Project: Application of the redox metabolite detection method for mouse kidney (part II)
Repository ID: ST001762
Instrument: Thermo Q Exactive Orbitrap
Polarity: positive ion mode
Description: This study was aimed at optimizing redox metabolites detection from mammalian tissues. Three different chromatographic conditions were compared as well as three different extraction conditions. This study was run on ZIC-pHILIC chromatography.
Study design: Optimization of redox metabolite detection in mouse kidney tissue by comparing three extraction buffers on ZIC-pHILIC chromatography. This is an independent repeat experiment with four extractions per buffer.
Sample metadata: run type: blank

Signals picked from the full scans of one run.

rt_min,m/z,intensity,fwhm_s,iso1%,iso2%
2.23,240.136,8.7e5,34,-,-
2.23,268.154,8.1e5,32,-,-
2.23,420.319,7.6e5,35,-,-
2.23,239.151,6.6e5,31,-,-
2.23,405.206,6.4e5,34,-,-
2.23,113.107,6.4e5,35,-,-
2.23,388.197,5.9e5,32,-,-
2.26,104.071,2.4e7,4,-,-
2.26,368.425,1.7e6,34,-,-
2.26,228.123,1.5e6,34,-,-
2.26,151.087,1.1e6,35,-,-
2.26,212.104,7.2e5,23,-,-
2.26,251.139,6.9e5,34,-,-
2.26,239.149,6.5e5,19,-,-
2.28,405.173,7.8e5,35,-,-
2.28,350.196,7.1e5,34,-,-
2.28,305.186,6.2e5,20,-,-
2.28,329.186,6.1e5,26,-,-
2.30,240.170,4.0e6,35,-,-
2.30,401.195,3.7e6,32,-,-
2.30,399.213,2.7e6,34,-,-
2.30,257.150,2.4e6,32,13,-
2.30,283.165,1.7e6,35,14,-
2.30,383.185,1.3e6,31,-,-
2.30,331.002,1.1e6,37,-,-
2.30,177.127,1.1e6,35,-,-
2.30,280.154,8.9e5,34,-,-
2.30,392.218,7.2e5,35,-,-
2.30,172.110,6.3e5,32,-,-
2.30,245.149,6.1e5,35,-,-
2.30,394.223,5.9e5,19,-,-
2.33,114.091,3.3e6,35,-,-
2.33,238.155,1.3e6,35,18,-
2.33,158.096,6.7e5,34,-,-
2.33,325.175,6.6e5,32,-,-
2.33,386.228,6.3e5,32,-,-
2.35,356.279,7.6e5,34,-,-
2.38,191.164,2.2e6,35,13,-
2.38,199.180,1.5e6,35,-,-
2.38,158.154,8.3e5,35,-,-
